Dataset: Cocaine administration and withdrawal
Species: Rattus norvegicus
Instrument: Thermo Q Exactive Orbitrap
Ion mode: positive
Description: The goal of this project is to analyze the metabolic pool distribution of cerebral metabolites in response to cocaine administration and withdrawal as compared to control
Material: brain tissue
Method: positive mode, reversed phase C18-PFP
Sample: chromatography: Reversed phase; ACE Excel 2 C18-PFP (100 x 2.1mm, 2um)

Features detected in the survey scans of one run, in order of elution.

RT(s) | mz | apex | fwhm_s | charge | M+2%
153 | 386.1 | 7.8e4 | 2 | - | -
153 | 560.9 | 7.4e4 | 2 | 1 | 22
153 | 577.8 | 7.3e4 | 4 | - | -
153 | 403.1 | 6.7e4 | 2 | 1 | -
153 | 588.8 | 6.3e4 | 2 | - | -
153 | 580.3 | 6.0e4 | 2 | - | -
153 | 774.1 | 5.7e4 | 3 | - | -
153 | 571.9 | 5.7e4 | 2 | - | -
153 | 790.3 | 5.4e4 | 2 | - | -
153 | 708.2 | 5.1e4 | 1 | - | -
153 | 651.9 | 4.7e4 | 2 | - | -
153 | 758.7 | 4.5e4 | 2 | - | -
153 | 726.0 | 4.3e4 | 3 | - | -
153 | 585.8 | 4.3e4 | 3 | - | -
153 | 631.3 | 4.2e4 | 3 | - | -
153 | 727.8 | 4.0e4 | 3 | - | -
153 | 675.8 | 3.8e4 | 2 | - | -
153 | 651.0 | 3.6e4 | 5 | - | -
153 | 720.1 | 3.5e4 | 3 | - | -
153 | 405.1 | 3.5e4 | 3 | - | -
153 | 543.3 | 3.4e4 | 3 | - | -
153 | 864.0 | 3.4e4 | 4 | - | -
153 | 220.1 | 3.3e4 | 29 | - | -
153 | 682.9 | 3.2e4 | 6 | - | -
154 | 589.7 | 1.4e5 | 2 | 1 | -
154 | 110.2 | 1.3e5 | 2 | - | -
154 | 384.4 | 1.2e5 | 3 | - | -
154 | 444.7 | 1.0e5 | 2 | - | -
154 | 591.1 | 9.5e4 | 3 | - | -
154 | 596.2 | 9.0e4 | 3 | - | -
154 | 371.9 | 7.3e4 | 2 | - | -
154 | 736.3 | 6.7e4 | 3 | 1 | -
154 | 523.7 | 6.3e4 | 2 | - | -
154 | 739.8 | 6.3e4 | 2 | - | -
154 | 724.2 | 6.1e4 | 3 | - | -
154 | 373.0 | 5.6e4 | 3 | - | -
154 | 367.1 | 5.0e4 | 3 | - | -
154 | 245.1 | 5.0e4 | 3 | - | -
154 | 541.9 | 4.9e4 | 2 | - | -
154 | 741.2 | 3.6e4 | 3 | - | -
154 | 734.2 | 3.6e4 | 4 | 1 | -
154 | 718.8 | 3.5e4 | 3 | - | -
154 | 560.2 | 3.2e4 | 3 | - | -
154 | 611.8 | 3.2e4 | 5 | - | -
154 | 669.6 | 3.2e4 | 4 | - | -
154 | 803.2 | 7.3e4 | 2 | - | -
154 | 316.0 | 7.2e4 | 3 | - | -
154 | 606.9 | 7.0e4 | 1 | - | -
154 | 591.8 | 6.8e4 | 4 | - | -
154 | 630.7 | 4.3e4 | 2 | - | -
154 | 616.0 | 4.2e4 | 4 | - | -
154 | 653.1 | 3.8e4 | 7 | - | -
154 | 453.4 | 3.5e4 | 2 | - | -
154 | 724.8 | 3.5e4 | 3 | - | -
154 | 274.1 | 3.4e4 | 2 | - | -
154 | 592.2 | 8.6e4 | 3 | - | -
154 | 665.9 | 4.7e4 | 2 | - | -
154 | 606.3 | 4.3e4 | 5 | - | -
154 | 444.2 | 3.9e4 | 4 | - | -
154 | 618.2 | 3.2e4 | 2 | - | -
155 | 593.1 | 6.3e4 | 5 | - | -
155 | 616.9 | 4.4e4 | 2 | - | -
155 | 217.2 | 1.2e5 | 2 | - | -
155 | 341.3 | 5.6e4 | 2 | 1 | -
155 | 218.1 | 4.4e4 | 3 | - | -
155 | 291.3 | 4.4e4 | 2 | - | -
155 | 318.2 | 4.1e4 | 3 | - | -
155 | 474.9 | 4.1e4 | 6 | - | -
155 | 785.8 | 3.6e4 | 3 | - | -
156 | 361.3 | 8.3e4 | 2 | - | -
156 | 584.0 | 7.3e4 | 5 | - | -
156 | 707.7 | 6.0e4 | 2 | - | -
156 | 305.3 | 3.5e4 | 3 | - | -
156 | 213.2 | 3.3e4 | 4 | - | -
156 | 481.2 | 1.3e5 | 3 | - | -
156 | 194.2 | 8.3e4 | 4 | - | -
156 | 908.6 | 7.3e4 | 2 | - | -
156 | 393.3 | 7.3e4 | 2 | - | -
156 | 319.3 | 5.8e4 | 3 | - | -
156 | 948.3 | 6.1e4 | 3 | - | -
156 | 785.1 | 5.4e4 | 2 | - | -
156 | 401.0 | 5.3e4 | 5 | - | -
156 | 740.6 | 4.5e4 | 3 | - | -
156 | 709.7 | 4.5e4 | 4 | - | -
156 | 158.2 | 3.8e4 | 2 | - | -
157 | 947.6 | 1.4e5 | 2 | - | -
157 | 949.0 | 6.2e4 | 4 | - | -
157 | 486.1 | 5.9e4 | 3 | - | -
157 | 242.4 | 4.4e4 | 3 | - | -
157 | 610.9 | 4.1e4 | 4 | - | -
157 | 439.3 | 4.1e4 | 4 | - | -
157 | 95.3 | 3.7e4 | 4 | - | -
157 | 398.7 | 5.1e4 | 7 | - | -
157 | 828.9 | 4.4e4 | 2 | - | -
157 | 763.1 | 4.1e4 | 3 | - | -
157 | 510.0 | 3.9e4 | 2 | - | -
157 | 538.5 | 3.7e4 | 2 | - | -
157 | 340.2 | 3.6e4 | 2 | - | -
157 | 754.5 | 3.6e4 | 2 | - | -
157 | 893.9 | 3.2e4 | 3 | - | -
158 | 711.9 | 1.1e5 | 4 | 1 | -
158 | 453.8 | 1.1e5 | 3 | - | -
158 | 755.2 | 9.7e4 | 4 | - | -
158 | 663.4 | 5.5e4 | 4 | - | -
158 | 644.5 | 3.9e4 | 2 | 1 | -
158 | 400.1 | 3.7e4 | 4 | - | -
158 | 763.7 | 3.6e4 | 3 | - | -
158 | 755.5 | 1.2e5 | 3 | - | -
158 | 603.6 | 5.1e4 | 2 | 1 | -
158 | 514.8 | 5.1e4 | 3 | 1 | -
158 | 311.2 | 5.0e4 | 2 | - | -
158 | 327.3 | 4.2e4 | 2 | - | -
158 | 639.5 | 3.2e4 | 5 | - | -
159 | 720.1 | 9.1e4 | 2 | 1 | -
159 | 295.1 | 7.8e4 | 2 | 1 | 21
159 | 900.2 | 7.0e4 | 2 | - | -
159 | 524.1 | 5.5e4 | 4 | - | -
159 | 333.2 | 4.2e4 | 3 | - | -
159 | 349.2 | 3.5e4 | 2 | - | -
159 | 932.5 | 3.2e4 | 2 | - | -
159 | 427.1 | 9.9e4 | 2 | - | -
159 | 966.3 | 6.1e4 | 2 | - | -
159 | 775.3 | 5.6e4 | 4 | - | -
159 | 911.3 | 4.5e4 | 4 | - | -
159 | 595.8 | 4.4e4 | 2 | - | -
159 | 602.6 | 4.2e4 | 4 | - | -
159 | 853.7 | 3.5e4 | 7 | - | -
159 | 209.1 | 1.1e5 | 2 | - | -
159 | 224.2 | 3.9e4 | 6 | - | -
159 | 622.6 | 3.5e4 | 4 | - | -
159 | 568.3 | 3.2e4 | 9 | - | -
160 | 375.2 | 7.9e4 | 2 | - | -
160 | 581.8 | 3.6e4 | 4 | - | -
160 | 173.1 | 3.4e4 | 7 | - | -
160 | 529.7 | 1.2e5 | 2 | 1 | -
160 | 502.4 | 1.0e5 | 3 | 1 | -
160 | 705.7 | 9.6e4 | 2 | 1 | -
160 | 834.7 | 4.3e4 | 3 | - | -
160 | 671.1 | 3.3e4 | 3 | 1 | -
160 | 251.1 | 1.5e5 | 2 | 1 | -
160 | 836.5 | 5.3e4 | 3 | 1 | -
160 | 403.2 | 5.1e4 | 2 | - | -
160 | 692.2 | 4.3e4 | 4 | - | -
160 | 734.0 | 3.4e4 | 2 | - | -
160 | 903.4 | 3.2e4 | 3 | - | -
161 | 565.5 | 4.6e4 | 2 | - | -
161 | 718.6 | 4.0e4 | 3 | - | -
161 | 391.2 | 3.7e4 | 3 | - | -
161 | 177.1 | 3.6e4 | 3 | - | -
161 | 551.0 | 3.4e4 | 6 | - | -
161 | 212.2 | 4.4e4 | 10 | - | -
161 | 262.0 | 3.3e4 | 3 | - | -
162 | 651.0 | 1.3e5 | 3 | 1 | -
162 | 563.9 | 1.2e5 | 2 | 1 | -
162 | 449.8 | 5.5e4 | 2 | - | -
162 | 751.3 | 8.3e4 | 3 | 1 | -
162 | 644.0 | 7.7e4 | 2 | - | -
162 | 429.8 | 7.6e4 | 1 | - | -
162 | 723.8 | 7.5e4 | 3 | - | -
162 | 989.1 | 6.0e4 | 2 | - | -
162 | 423.2 | 5.1e4 | 2 | - | -
162 | 387.0 | 4.2e4 | 3 | - | -
162 | 674.0 | 4.1e4 | 8 | - | -
162 | 813.6 | 4.1e4 | 2 | - | -
162 | 594.9 | 3.7e4 | 2 | - | -
162 | 232.1 | 3.6e4 | 6 | - | -
162 | 512.0 | 3.3e4 | 2 | - | -
162 | 822.8 | 3.2e4 | 4 | - | -
162 | 343.9 | 1.5e5 | 3 | - | -
162 | 367.2 | 9.4e4 | 2 | - | -
162 | 539.4 | 8.8e4 | 2 | - | -
162 | 231.0 | 8.5e4 | 3 | - | -
162 | 833.6 | 7.6e4 | 1 | - | -
162 | 674.3 | 7.5e4 | 5 | - | -
162 | 350.0 | 6.4e4 | 2 | - | -
162 | 995.3 | 6.3e4 | 4 | - | -
162 | 898.6 | 5.5e4 | 2 | - | -
162 | 267.2 | 5.5e4 | 5 | - | -
162 | 721.8 | 5.2e4 | 2 | - | -
162 | 369.0 | 5.1e4 | 2 | - | -
162 | 587.8 | 4.6e4 | 10 | - | -
162 | 976.6 | 4.0e4 | 3 | - | -
162 | 779.6 | 3.8e4 | 3 | 1 | -
162 | 386.0 | 3.4e4 | 2 | - | -
162 | 313.0 | 3.4e4 | 2 | - | -
163 | 367.9 | 1.2e5 | 2 | - | -
163 | 156.2 | 1.1e5 | 2 | - | -
163 | 722.6 | 9.0e4 | 2 | - | -
163 | 343.2 | 7.6e4 | 2 | - | -
163 | 700.2 | 6.9e4 | 5 | 1 | -
163 | 597.8 | 6.7e4 | 3 | - | -
163 | 345.4 | 6.6e4 | 3 | - | -
163 | 348.1 | 6.6e4 | 3 | - | -
163 | 896.3 | 6.5e4 | 6 | - | -
163 | 369.9 | 4.9e4 | 3 | - | -
163 | 770.0 | 4.8e4 | 2 | - | -
163 | 812.6 | 4.2e4 | 1 | - | -
163 | 937.7 | 4.1e4 | 3 | - | -
163 | 259.8 | 4.1e4 | 2 | - | -
163 | 977.1 | 4.0e4 | 2 | - | -
163 | 233.3 | 3.8e4 | 2 | - | -
163 | 243.2 | 9.5e4 | 3 | - | -
163 | 350.9 | 7.4e4 | 3 | - | -
163 | 851.8 | 4.8e4 | 2 | - | -
163 | 348.9 | 4.1e4 | 2 | - | -
163 | 959.5 | 3.3e4 | 2 | 1 | -
164 | 932.2 | 9.8e4 | 3 | - | -
164 | 882.9 | 6.0e4 | 1 | - | -
164 | 855.8 | 3.9e4 | 2 | - | -
164 | 987.9 | 3.6e4 | 3 | - | -
164 | 331.0 | 3.6e4 | 4 | - | -
164 | 947.6 | 3.5e4 | 2 | - | -
164 | 466.4 | 1.1e5 | 3 | - | -
164 | 704.7 | 5.7e4 | 4 | - | -
164 | 705.4 | 3.9e4 | 4 | - | -
164 | 761.8 | 3.8e4 | 2 | 1 | -
164 | 435.2 | 3.6e4 | 2 | - | -
164 | 823.7 | 3.3e4 | 4 | - | -
164 | 117.3 | 3.2e4 | 7 | - | -
164 | 836.9 | 9.2e4 | 5 | - | -
164 | 576.8 | 6.1e4 | 2 | - | -
164 | 712.0 | 4.0e4 | 3 | - | -
164 | 904.5 | 3.7e4 | 3 | - | -
164 | 939.1 | 3.3e4 | 4 | - | -
165 | 692.9 | 1.3e5 | 2 | 1 | -
165 | 658.4 | 7.8e4 | 2 | - | -
165 | 864.6 | 7.7e4 | 3 | - | -
165 | 865.5 | 7.5e4 | 3 | - | -
165 | 527.0 | 7.1e4 | 3 | - | -
165 | 554.9 | 7.0e4 | 2 | - | -
165 | 958.5 | 6.5e4 | 2 | - | -
165 | 895.4 | 5.8e4 | 2 | - | -
165 | 990.2 | 5.8e4 | 3 | - | -
165 | 892.1 | 5.5e4 | 3 | - | -
165 | 577.9 | 5.1e4 | 5 | - | -
165 | 573.5 | 4.8e4 | 4 | - | -
165 | 528.0 | 4.7e4 | 3 | - | -
165 | 730.1 | 4.2e4 | 4 | - | -
165 | 647.0 | 4.1e4 | 6 | - | -
165 | 530.3 | 3.5e4 | 4 | - | -
165 | 720.6 | 3.5e4 | 5 | - | -
165 | 889.4 | 3.2e4 | 4 | - | -
165 | 717.3 | 7.7e4 | 3 | - | -
165 | 882.4 | 7.4e4 | 2 | - | -
165 | 954.6 | 6.1e4 | 2 | - | -
165 | 892.7 | 5.9e4 | 2 | 1 | -
165 | 887.6 | 5.7e4 | 2 | - | -
165 | 561.8 | 5.6e4 | 2 | - | -
165 | 866.1 | 5.3e4 | 3 | - | -
165 | 646.1 | 4.1e4 | 3 | - | -
165 | 789.5 | 3.7e4 | 2 | - | -
165 | 628.5 | 3.7e4 | 4 | - | -
165 | 396.6 | 3.5e4 | 4 | - | -
165 | 517.4 | 3.4e4 | 2 | - | -
166 | 815.2 | 1.3e5 | 2 | - | -
166 | 955.5 | 7.5e4 | 2 | - | -
166 | 662.7 | 7.1e4 | 3 | - | -
166 | 560.8 | 6.6e4 | 3 | - | -
166 | 543.5 | 6.0e4 | 2 | - | -
166 | 863.7 | 5.3e4 | 3 | - | -
166 | 558.0 | 4.8e4 | 2 | - | -
166 | 486.0 | 4.3e4 | 2 | - | -
166 | 908.5 | 4.3e4 | 5 | - | -
166 | 529.0 | 4.1e4 | 3 | - | -
166 | 660.4 | 1.5e5 | 4 | 1 | -
166 | 618.5 | 1.5e5 | 2 | - | -
166 | 824.3 | 8.3e4 | 4 | 1 | -
166 | 179.4 | 6.1e4 | 6 | - | -
166 | 538.6 | 5.7e4 | 7 | - | -
166 | 956.1 | 4.0e4 | 1 | - | -
166 | 989.7 | 3.9e4 | 2 | - | -
166 | 687.7 | 3.9e4 | 2 | 1 | -
166 | 815.8 | 5.6e4 | 5 | - | -
166 | 537.1 | 4.9e4 | 4 | - | -
166 | 334.2 | 4.9e4 | 2 | - | -
166 | 332.1 | 4.2e4 | 3 | - | -
166 | 239.1 | 3.8e4 | 4 | - | -
166 | 800.6 | 3.6e4 | 2 | - | -
166 | 686.6 | 3.3e4 | 4 | - | -
167 | 238.1 | 1.1e5 | 2 | - | -
167 | 594.2 | 6.8e4 | 2 | - | -
167 | 301.3 | 5.9e4 | 3 | - | -
167 | 642.9 | 5.8e4 | 3 | 1 | -
167 | 240.2 | 5.1e4 | 2 | - | -
167 | 531.8 | 4.0e4 | 4 | - | -
167 | 790.7 | 3.4e4 | 2 | - | -
167 | 519.2 | 3.4e4 | 3 | - | -
167 | 178.1 | 1.1e5 | 2 | - | -
167 | 563.5 | 9.1e4 | 4 | - | -
167 | 161.2 | 6.1e4 | 3 | - | -
167 | 624.4 | 5.4e4 | 2 | - | -
167 | 585.7 | 3.9e4 | 3 | - | -
167 | 621.3 | 3.5e4 | 4 | - | -
167 | 848.9 | 3.3e4 | 3 | - | -
168 | 473.1 | 1.2e5 | 3 | - | -
168 | 536.0 | 1.1e5 | 6 | - | -
168 | 898.1 | 7.9e4 | 2 | - | -
168 | 742.2 | 4.7e4 | 2 | - | -
168 | 510.7 | 4.4e4 | 4 | - | -
168 | 697.5 | 4.3e4 | 4 | - | -
168 | 565.8 | 3.8e4 | 5 | - | -
168 | 661.5 | 3.5e4 | 4 | - | -
168 | 835.7 | 3.4e4 | 2 | - | -
168 | 858.3 | 3.3e4 | 3 | 1 | -
168 | 619.6 | 1.2e5 | 2 | - | -
168 | 149.1 | 8.9e4 | 9 | - | -
168 | 550.5 | 7.9e4 | 3 | - | -
168 | 435.4 | 4.2e4 | 4 | - | -
168 | 813.7 | 3.5e4 | 6 | - | -
168 | 321.4 | 3.3e4 | 4 | - | -
168 | 451.2 | 3.3e4 | 5 | - | -
168 | 493.6 | 1.4e5 | 3 | 1 | -
168 | 874.4 | 9.4e4 | 2 | - | -
168 | 872.7 | 7.0e4 | 4 | - | -
168 | 257.2 | 6.1e4 | 4 | 1 | 26
168 | 194.9 | 6.0e4 | 5 | - | -
168 | 750.8 | 5.9e4 | 3 | - | -
168 | 371.2 | 5.6e4 | 2 | - | -
168 | 620.2 | 5.6e4 | 2 | - | -
168 | 978.9 | 5.4e4 | 1 | 1 | -
168 | 531.4 | 5.3e4 | 5 | - | -
168 | 742.8 | 4.6e4 | 3 | - | -
168 | 993.0 | 4.5e4 | 2 | - | -
168 | 860.4 | 4.5e4 | 2 | - | -
168 | 602.2 | 4.4e4 | 6 | 1 | -
168 | 741.6 | 4.3e4 | 5 | - | -
168 | 205.1 | 4.3e4 | 8 | - | -
168 | 745.6 | 4.2e4 | 4 | - | -
168 | 597.2 | 4.1e4 | 3 | - | -
168 | 869.9 | 3.9e4 | 2 | - | -
168 | 683.4 | 3.4e4 | 5 | - | -
168 | 553.5 | 3.3e4 | 4 | - | -
169 | 803.4 | 9.1e4 | 2 | 1 | -
169 | 882.2 | 7.7e4 | 2 | 1 | -
169 | 600.8 | 6.1e4 | 2 | - | -
169 | 714.2 | 4.4e4 | 5 | - | -
169 | 693.2 | 4.1e4 | 3 | - | -
169 | 524.2 | 8.6e4 | 3 | - | -
169 | 665.3 | 7.2e4 | 4 | - | -
169 | 882.9 | 6.3e4 | 5 | - | -
169 | 393.9 | 6.1e4 | 2 | - | -
169 | 450.9 | 5.1e4 | 4 | - | -
169 | 950.3 | 4.4e4 | 2 | - | -
169 | 430.3 | 4.3e4 | 2 | - | -
169 | 588.4 | 3.6e4 | 3 | - | -
169 | 341.3 | 3.3e4 | 5 | - | -
169 | 831.7 | 3.2e4 | 7 | - | -
170 | 486.4 | 1.5e5 | 3 | - | -
170 | 672.9 | 1.2e5 | 2 | - | -
170 | 522.0 | 8.0e4 | 2 | - | -
170 | 545.7 | 7.7e4 | 2 | - | -
170 | 693.7 | 7.4e4 | 3 | 1 | -
170 | 664.9 | 7.3e4 | 3 | - | -
170 | 733.3 | 6.4e4 | 6 | - | -
170 | 896.9 | 6.4e4 | 3 | - | -
170 | 982.6 | 5.4e4 | 3 | 1 | -
170 | 340.3 | 5.1e4 | 3 | - | -
170 | 705.6 | 4.4e4 | 2 | - | -
170 | 426.4 | 4.3e4 | 5 | - | -
170 | 194.2 | 4.0e4 | 7 | - | -
170 | 907.4 | 3.8e4 | 3 | - | -
170 | 496.4 | 3.7e4 | 4 | - | -
170 | 763.1 | 3.6e4 | 5 | - | -
170 | 873.7 | 1.1e5 | 3 | - | -
170 | 454.4 | 1.1e5 | 2 | - | -
170 | 574.6 | 1.1e5 | 3 | - | -
170 | 271.2 | 8.8e4 | 2 | 1 | -
170 | 610.3 | 6.5e4 | 2 | - | -
170 | 408.2 | 5.7e4 | 2 | - | -
170 | 373.1 | 5.3e4 | 3 | - | -
170 | 440.5 | 4.6e4 | 3 | - | -
170 | 812.8 | 4.5e4 | 3 | - | -
170 | 980.5 | 4.5e4 | 5 | - | -
170 | 237.1 | 4.4e4 | 2 | - | -
170 | 880.5 | 4.3e4 | 2 | - | -
170 | 751.3 | 4.1e4 | 5 | - | -
170 | 617.4 | 3.7e4 | 2 | - | -
170 | 488.3 | 3.6e4 | 3 | - | -
170 | 551.1 | 3.5e4 | 3 | - | -
170 | 696.9 | 3.4e4 | 2 | - | -
170 | 333.3 | 3.2e4 | 3 | - | -
170 | 661.0 | 1.3e5 | 2 | - | -
170 | 339.2 | 1.2e5 | 2 | - | -
170 | 523.9 | 9.0e4 | 1 | - | -
170 | 880.9 | 6.0e4 | 3 | - | -
170 | 484.8 | 5.7e4 | 2 | - | -
170 | 751.9 | 4.9e4 | 6 | - | -
170 | 972.5 | 3.8e4 | 3 | - | -
170 | 691.2 | 3.8e4 | 3 | - | -
170 | 276.2 | 3.8e4 | 3 | - | -
170 | 906.9 | 3.8e4 | 5 | - | -
171 | 532.5 | 1.1e5 | 4 | 1 | -
171 | 399.3 | 8.0e4 | 3 | 1 | -
171 | 475.9 | 6.7e4 | 2 | - | -
171 | 267.2 | 6.3e4 | 2 | - | -
171 | 852.4 | 6.2e4 | 5 | - | -
171 | 774.9 | 5.4e4 | 3 | 1 | -
171 | 770.9 | 4.6e4 | 2 | - | -
171 | 860.9 | 8.4e4 | 4 | - | -
171 | 709.7 | 7.3e4 | 3 | 1 | -
